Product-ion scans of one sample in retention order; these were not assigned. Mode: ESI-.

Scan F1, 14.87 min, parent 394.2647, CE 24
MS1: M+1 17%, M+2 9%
[59.0125, 100];
[60.0158, 8];
[61.9871, 55];
[146.9643, 8];
[210.0623, 8];
[219.9831, 9];
[311.1698, 96];
[312.1722, 11];
[325.1855, 95];
[326.1897, 23]

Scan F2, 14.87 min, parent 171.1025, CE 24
[59.0124, 47];
[61.9870, 36];
[89.0232, 38];
[125.8913, 17];
[127.0753, 26];
[127.1119, 52];
[152.9942, 15];
[168.8361, 42];
[168.9891, 39];
[171.1025, 100]

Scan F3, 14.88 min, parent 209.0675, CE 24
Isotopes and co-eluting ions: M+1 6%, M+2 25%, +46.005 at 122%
[59.0125, 53];
[61.9869, 30];
[69.0721, 15];
[76.9687, 40];
[89.9243, 19];
[107.9250, 18];
[117.9460, 19];
[119.9613, 47];
[120.1474, 17];
[127.0005, 42];
[128.0339, 19];
[163.9910, 15];
[164.8953, 33];
[191.0562, 27];
[207.0125, 48];
[209.0670, 100]

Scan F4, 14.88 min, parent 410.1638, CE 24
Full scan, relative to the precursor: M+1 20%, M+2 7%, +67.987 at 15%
[59.9721, 6];
[61.9869, 18];
[92.0742, 9];
[325.1852, 100];
[326.1886, 30]

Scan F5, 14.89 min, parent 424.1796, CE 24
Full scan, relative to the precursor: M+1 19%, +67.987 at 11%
[61.9869, 31];
[92.0772, 20];
[146.9652, 11];
[332.9533, 9];
[339.2007, 100];
[340.2046, 32];
[381.1157, 12]

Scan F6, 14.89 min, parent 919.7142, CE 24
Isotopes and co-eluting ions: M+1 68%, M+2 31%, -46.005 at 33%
[115.9196, 29];
[194.9373, 12];
[213.9020, 15];
[333.9058, 14];
[634.3109, 19];
[741.6048, 100];
[742.6083, 53]

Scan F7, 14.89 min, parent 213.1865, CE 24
[59.0125, 24];
[61.9870, 100];
[83.0242, 11];
[124.9578, 23];
[128.0344, 17];
[129.9744, 12];
[168.9887, 18];
[180.0337, 33];
[194.1988, 10];
[197.9921, 20];
[200.0316, 11];
[211.0646, 9];
[213.1861, 98]

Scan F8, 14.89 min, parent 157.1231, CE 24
[57.9743, 6];
[59.0124, 9];
[61.9870, 3];
[89.0234, 13];
[92.0717, 2];
[97.0640, 2];
[98.9378, 5];
[99.9244, 2];
[100.9324, 29];
[111.0805, 3];
[113.0962, 5];
[113.9252, 22];
[115.9197, 100];
[116.9272, 4];
[157.1225, 28]

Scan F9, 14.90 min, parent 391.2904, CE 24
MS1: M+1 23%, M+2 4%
[59.0125, 100];
[60.0158, 2];
[60.8931, 1];
[61.9869, 2];
[149.8906, 1];
[316.3160, 1];
[326.2598, 1];
[331.2696, 1]

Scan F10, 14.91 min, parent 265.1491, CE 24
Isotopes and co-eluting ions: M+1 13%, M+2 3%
[60.9079, 11];
[61.9869, 42];
[71.9294, 9];
[83.0233, 12];
[96.9589, 16];
[112.9847, 16];
[127.0002, 12];
[143.1116, 13];
[265.1485, 100]

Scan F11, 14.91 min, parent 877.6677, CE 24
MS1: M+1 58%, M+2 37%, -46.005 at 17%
[61.9869, 55];
[76.9172, 34];
[90.9475, 34];
[92.0756, 84];
[240.9302, 35];
[285.3329, 39];
[333.2507, 43];
[358.0267, 43];
[699.5571, 100];
[741.6022, 75];
[742.6105, 40]

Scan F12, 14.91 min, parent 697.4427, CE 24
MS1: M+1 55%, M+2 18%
[53.9954, 17];
[61.9869, 26];
[92.0751, 59];
[94.9965, 20];
[104.0125, 22];
[193.0863, 23];
[471.5613, 25];
[499.6619, 23];
[505.3234, 100]

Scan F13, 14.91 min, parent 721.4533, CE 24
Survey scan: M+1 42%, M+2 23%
[83.0237, 100];
[118.9144, 13];
[143.0097, 14];
[196.0251, 14];
[399.1705, 15]

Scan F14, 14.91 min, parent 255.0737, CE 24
[61.9868, 36];
[92.0760, 29];
[253.2179, 100]

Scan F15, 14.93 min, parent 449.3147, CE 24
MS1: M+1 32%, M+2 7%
[60.4395, 44];
[61.9870, 100];
[81.5518, 49];
[108.6246, 52];
[109.5506, 52];
[134.5650, 53];
[198.5047, 62]

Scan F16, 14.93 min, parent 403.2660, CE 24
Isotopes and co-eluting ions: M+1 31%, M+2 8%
[61.9869, 33];
[85.9274, 10];
[92.0732, 29];
[146.9659, 14];
[149.1545, 11];
[158.9749, 11];
[269.0343, 24];
[270.0342, 18];
[353.2117, 12];
[358.4424, 13];
[383.6757, 11];
[403.2653, 100]

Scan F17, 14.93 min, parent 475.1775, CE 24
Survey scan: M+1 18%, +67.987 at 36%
[61.9869, 46];
[86.0096, 21];
[92.0747, 30];
[146.9653, 50];
[223.0165, 25];
[251.0467, 25];
[280.1692, 24];
[309.6759, 30];
[311.1703, 71];
[325.1853, 100];
[346.7726, 27];
[364.0502, 27];
[473.3014, 33]

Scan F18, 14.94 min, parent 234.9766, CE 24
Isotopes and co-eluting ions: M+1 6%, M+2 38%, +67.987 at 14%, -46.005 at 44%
[59.0125, 100];
[61.9870, 2];
[83.0237, 4];
[159.8550, 2];
[160.8918, 4];
[191.9843, 4];
[200.9393, 2];
[201.9414, 3];
[202.9391, 4];
[207.9524, 5];
[228.2100, 2];
[233.1542, 6]

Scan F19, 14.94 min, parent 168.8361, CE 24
[59.0124, 12];
[61.9871, 63];
[65.0192, 3];
[73.0370, 3];
[83.0239, 100];
[84.0271, 7];
[91.8745, 3];
[124.9578, 4];
[153.0065, 4];
[168.8356, 34]

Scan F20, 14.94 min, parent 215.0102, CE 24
[59.0125, 10];
[61.9871, 86];
[126.9541, 14];
[146.9650, 16];
[196.8139, 10];
[213.0141, 15];
[213.1497, 34];
[213.1865, 51];
[215.0096, 100]

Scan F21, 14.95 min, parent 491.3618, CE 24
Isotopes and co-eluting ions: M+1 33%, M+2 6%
[53.0256, 51];
[61.9869, 78];
[172.1928, 70];
[193.9610, 67];
[223.9099, 62];
[339.2007, 100]

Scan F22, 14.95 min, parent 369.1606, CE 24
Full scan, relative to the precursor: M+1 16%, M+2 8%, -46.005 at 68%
[52.9872, 16];
[61.9870, 55];
[73.9424, 18];
[97.0434, 19];
[153.9961, 19];
[205.9324, 21];
[225.9489, 20];
[235.1247, 22];
[311.1689, 100];
[312.1715, 21]

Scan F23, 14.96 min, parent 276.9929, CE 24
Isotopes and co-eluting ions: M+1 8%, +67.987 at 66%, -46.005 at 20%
[54.9330, 13];
[61.9871, 22];
[92.0764, 33];
[112.9846, 42];
[125.8295, 17];
[127.0004, 100];
[209.9242, 16];
[234.9250, 16];
[262.2989, 19]

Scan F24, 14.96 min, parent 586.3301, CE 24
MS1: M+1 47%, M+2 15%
[59.9909, 12];
[61.9870, 100];
[92.0734, 15];
[273.9766, 14];
[387.4126, 15]

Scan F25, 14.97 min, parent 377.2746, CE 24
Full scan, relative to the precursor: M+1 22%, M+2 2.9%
[61.9870, 62];
[63.9811, 27];
[92.0754, 100];
[103.1359, 29];
[129.9749, 56];
[202.9594, 30];
[248.0405, 31]

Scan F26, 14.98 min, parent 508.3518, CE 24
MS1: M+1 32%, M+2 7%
[56.9214, 6];
[59.0125, 58];
[61.9871, 100];
[78.0820, 6];
[92.0733, 24];
[146.9656, 9];
[274.8850, 7];
[331.1518, 8];
[446.3564, 9];
[460.3281, 12]

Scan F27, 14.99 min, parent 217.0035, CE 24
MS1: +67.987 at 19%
[59.0125, 90];
[61.9870, 100];
[70.0807, 11];
[170.8864, 24];
[171.8853, 46];
[174.9921, 39];
[190.8958, 16];
[215.0101, 61];
[215.0516, 28];
[217.0036, 20]

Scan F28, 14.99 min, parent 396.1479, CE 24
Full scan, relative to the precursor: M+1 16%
[61.9870, 50];
[72.1061, 6];
[92.0758, 12];
[146.9650, 11];
[287.6866, 7];
[291.0473, 7];
[311.1701, 100];
[312.1723, 38];
[339.1996, 18];
[387.0397, 9];
[396.1477, 13]

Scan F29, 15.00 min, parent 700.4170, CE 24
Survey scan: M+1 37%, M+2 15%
[61.9870, 100];
[255.2331, 20];
[281.2519, 12];
[527.4550, 7];
[550.3624, 8]

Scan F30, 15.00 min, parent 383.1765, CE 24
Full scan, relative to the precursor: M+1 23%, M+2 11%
[59.0125, 100];
[61.9870, 17];
[89.8686, 9];
[92.0735, 30];
[128.9873, 8];
[160.0012, 11];
[164.9070, 10];
[168.0949, 12];
[205.0259, 10];
[297.1544, 45];
[298.1562, 17];
[323.1552, 33];
[325.1854, 29];
[352.8701, 9]

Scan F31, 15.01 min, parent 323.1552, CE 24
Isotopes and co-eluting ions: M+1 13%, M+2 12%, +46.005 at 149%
[52.0309, 17];
[61.9871, 39];
[182.7848, 18];
[191.0561, 26];
[255.2335, 47];
[278.1496, 21];
[323.1556, 100]

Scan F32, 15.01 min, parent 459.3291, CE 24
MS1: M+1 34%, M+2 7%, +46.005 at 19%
[51.0374, 5];
[61.9870, 4];
[92.0715, 3];
[129.9741, 3];
[146.9652, 3];
[319.3796, 2];
[396.1999, 3];
[398.9601, 3];
[459.3282, 100]

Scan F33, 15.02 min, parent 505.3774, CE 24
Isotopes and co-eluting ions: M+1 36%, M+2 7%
[59.0125, 100];
[61.9868, 3];
[117.1126, 2];
[146.9660, 4];
[325.1843, 3];
[339.1996, 5];
[346.2961, 3];
[445.3556, 5];
[459.3276, 20];
[460.3317, 6]

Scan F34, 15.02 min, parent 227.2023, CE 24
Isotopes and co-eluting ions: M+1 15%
[59.0125, 15];
[61.9870, 27];
[69.0081, 4];
[92.0736, 14];
[227.2016, 100]

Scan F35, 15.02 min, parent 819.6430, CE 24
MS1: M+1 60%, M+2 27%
[57.9743, 11];
[92.0747, 11];
[119.9451, 13];
[255.2332, 47];
[281.2498, 43];
[456.9744, 14];
[627.5237, 100];
[628.5237, 45];
[672.8723, 11];
[727.0398, 12];
[744.5547, 13];
[759.6251, 28]

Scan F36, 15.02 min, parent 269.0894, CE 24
[59.0125, 100];
[61.9869, 14];
[92.0764, 27];
[118.8664, 12];
[119.9458, 15];
[134.9493, 13];
[209.0673, 13];
[238.1706, 12];
[241.8412, 13];
[241.8694, 13];
[267.2348, 22]

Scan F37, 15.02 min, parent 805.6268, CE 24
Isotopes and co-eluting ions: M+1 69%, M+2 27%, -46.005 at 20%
[76.9327, 9];
[146.9651, 15];
[255.2331, 100];
[256.2371, 18];
[281.2489, 67];
[282.2533, 13];
[370.8233, 12];
[627.5217, 93];
[628.5230, 34];
[759.6148, 47]

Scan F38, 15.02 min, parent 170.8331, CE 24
[54.0010, 5];
[59.0124, 28];
[61.0615, 5];
[61.9869, 19];
[89.0232, 28];
[102.9558, 8];
[125.8910, 9];
[127.0758, 9];
[127.1116, 23];
[149.8735, 7];
[154.9013, 7];
[168.8358, 26];
[168.9885, 15];
[170.8327, 100]

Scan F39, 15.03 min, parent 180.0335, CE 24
[57.9742, 18];
[59.0125, 100];
[61.9869, 37];
[79.9560, 53];
[83.0238, 27];
[91.9195, 11];
[92.0754, 10];
[92.9273, 24];
[94.9794, 10];
[96.0499, 9];
[112.9844, 33];
[116.0705, 53];
[121.0284, 11];
[180.0329, 94]

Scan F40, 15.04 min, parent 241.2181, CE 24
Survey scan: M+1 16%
[53.9344, 4];
[57.0024, 4];
[59.0125, 29];
[61.9871, 27];
[92.0745, 12];
[197.1902, 5];
[225.1496, 6];
[226.1094, 5];
[241.2176, 100]

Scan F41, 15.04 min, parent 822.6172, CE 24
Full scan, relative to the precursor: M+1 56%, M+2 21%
[61.9870, 100];
[92.0751, 6];
[123.9723, 4];
[184.1635, 4];
[234.1920, 4];
[277.0757, 3];
[319.3518, 4];
[515.8707, 4];
[628.5243, 5];
[713.3016, 4]

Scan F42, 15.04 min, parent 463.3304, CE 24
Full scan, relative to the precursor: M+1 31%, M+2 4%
[59.0125, 100];
[61.9870, 32];
[67.9857, 7];
[146.9657, 12];
[172.2090, 6];
[205.8469, 7];
[232.9998, 7];
[304.0148, 7];
[311.1686, 17];
[461.3377, 8]

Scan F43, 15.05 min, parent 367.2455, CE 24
[61.9868, 100];
[94.0350, 36];
[141.9086, 32];
[277.2347, 39];
[283.2668, 55];
[297.1551, 64]

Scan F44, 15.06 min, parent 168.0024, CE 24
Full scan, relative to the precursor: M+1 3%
[59.0124, 13];
[61.9870, 81];
[68.9943, 4];
[83.0238, 100];
[85.1203, 3];
[92.0736, 3];
[124.9578, 4];
[140.9626, 3]

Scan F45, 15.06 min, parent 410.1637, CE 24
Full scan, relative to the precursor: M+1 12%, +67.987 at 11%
[61.9870, 12];
[92.0729, 10];
[131.8426, 8];
[146.9657, 11];
[187.1578, 7];
[325.1854, 100];
[326.1888, 27];
[410.1610, 11]

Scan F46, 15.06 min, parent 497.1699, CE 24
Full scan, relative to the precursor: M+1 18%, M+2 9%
[61.9870, 29];
[69.0201, 11];
[102.8779, 13];
[132.1496, 14];
[146.9651, 25];
[189.9775, 13];
[497.1685, 100]

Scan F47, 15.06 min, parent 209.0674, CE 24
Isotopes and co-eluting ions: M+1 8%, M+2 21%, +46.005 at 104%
[59.0124, 43];
[61.9870, 32];
[67.0930, 15];
[74.0842, 13];
[76.9689, 37];
[90.9222, 13];
[92.0739, 32];
[119.9616, 40];
[127.0003, 50];
[164.8948, 30];
[176.1752, 16];
[191.0565, 29];
[207.0125, 47];
[209.0667, 100]

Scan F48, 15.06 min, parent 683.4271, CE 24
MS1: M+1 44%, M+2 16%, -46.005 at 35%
[92.0764, 50];
[99.0278, 26];
[190.0667, 28];
[398.6572, 23];
[480.8488, 24];
[505.3227, 100];
[553.4086, 27];
[589.5251, 26];
[628.9153, 25];
[637.4197, 40]

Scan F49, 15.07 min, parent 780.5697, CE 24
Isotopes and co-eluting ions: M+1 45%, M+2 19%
[61.9502, 11];
[61.9870, 100];
[92.0730, 16];
[255.2333, 24];
[256.2370, 14];
[331.2635, 29];
[610.7634, 12];
[622.9911, 15]

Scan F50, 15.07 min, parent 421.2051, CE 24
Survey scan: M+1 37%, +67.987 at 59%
[59.0124, 16];
[61.9868, 44];
[69.8990, 14];
[89.0229, 26];
[92.0754, 25];
[110.1339, 15];
[151.0494, 17];
[177.1816, 15];
[188.2279, 15];
[223.1337, 15];
[247.1275, 15];
[339.1992, 100];
[340.2059, 33];
[399.9663, 20]

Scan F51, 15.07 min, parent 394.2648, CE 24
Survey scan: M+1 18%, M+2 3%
[59.0125, 100];
[60.0232, 6];
[61.9871, 44];
[92.0751, 23];
[109.0743, 8];
[109.9793, 7];
[221.8621, 8];
[311.1699, 98];
[312.1741, 13];
[325.1858, 83];
[326.1891, 21];
[377.7924, 8]

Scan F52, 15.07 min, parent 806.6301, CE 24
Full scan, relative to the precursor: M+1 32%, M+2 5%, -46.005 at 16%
[59.0123, 14];
[61.9871, 15];
[63.9127, 11];
[255.2338, 51];
[256.2360, 19];
[281.2495, 84];
[627.5207, 100];
[628.5253, 31];
[629.5241, 19];
[744.5533, 19];
[759.6155, 23];
[760.6202, 27]

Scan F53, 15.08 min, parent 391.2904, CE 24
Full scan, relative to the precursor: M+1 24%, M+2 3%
[59.0125, 100];
[60.0158, 3];
[61.9871, 2];
[331.2671, 2]

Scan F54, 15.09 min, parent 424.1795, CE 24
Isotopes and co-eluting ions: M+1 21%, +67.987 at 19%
[61.9870, 35];
[146.9649, 15];
[198.8151, 11];
[339.2000, 100];
[340.2041, 30]

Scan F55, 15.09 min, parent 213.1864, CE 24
[59.0125, 21];
[61.9870, 80];
[109.1374, 10];
[124.9578, 18];
[128.0349, 11];
[159.1442, 10];
[167.8507, 9];
[168.9895, 21];
[180.0329, 18];
[197.9911, 30];
[213.1856, 100]

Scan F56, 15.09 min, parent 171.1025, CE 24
[59.0126, 47];
[61.9869, 25];
[77.9409, 10];
[89.0230, 41];
[92.0726, 29];
[120.1568, 10];
[125.8909, 16];
[127.0755, 12];
[127.1118, 43];
[168.8362, 35];
[168.9889, 18];
[171.1023, 100]

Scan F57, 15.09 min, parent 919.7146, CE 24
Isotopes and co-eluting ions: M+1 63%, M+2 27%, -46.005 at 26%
[85.9260, 16];
[86.0157, 14];
[115.9196, 56];
[123.1491, 17];
[150.1539, 17];
[158.9750, 31];
[178.9873, 16];
[370.2863, 20];
[741.6099, 100];
[742.6072, 42]

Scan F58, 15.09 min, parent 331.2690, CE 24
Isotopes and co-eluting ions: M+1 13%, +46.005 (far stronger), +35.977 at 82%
[103.9866, 20];
[112.9844, 69];
[124.0107, 21];
[331.2690, 100]

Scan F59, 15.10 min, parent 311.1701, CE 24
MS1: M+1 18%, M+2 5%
[183.0126, 2];
[311.1696, 100]

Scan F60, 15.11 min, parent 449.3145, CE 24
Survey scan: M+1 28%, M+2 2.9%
[61.9871, 100];
[80.8816, 77];
[169.1175, 65];
[208.9357, 68];
[297.1544, 95];
[311.1694, 69]

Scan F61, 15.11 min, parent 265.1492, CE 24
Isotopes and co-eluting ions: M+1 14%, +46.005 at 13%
[61.9869, 32];
[74.8960, 10];
[90.9142, 9];
[92.0721, 24];
[112.9844, 17];
[160.9060, 9];
[180.0334, 12];
[265.1481, 100]

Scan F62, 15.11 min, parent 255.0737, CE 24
[61.9870, 43];
[252.1851, 26];
[253.2175, 100]

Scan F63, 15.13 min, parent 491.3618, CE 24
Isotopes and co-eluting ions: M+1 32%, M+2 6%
[51.9496, 41];
[61.9870, 85];
[92.0769, 47];
[325.1844, 100]

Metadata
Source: Homo sapiens
Mass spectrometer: Thermo Q Exactive Orbitrap
Strain: mobilized peripheral blood CD34+ cells
Material: cultured cells
Run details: chromatography: Reversed phase; ACQUITY UPLC HSS T3 (150 x 2.1mm,1.8um); group: mPB-CD34+
Title: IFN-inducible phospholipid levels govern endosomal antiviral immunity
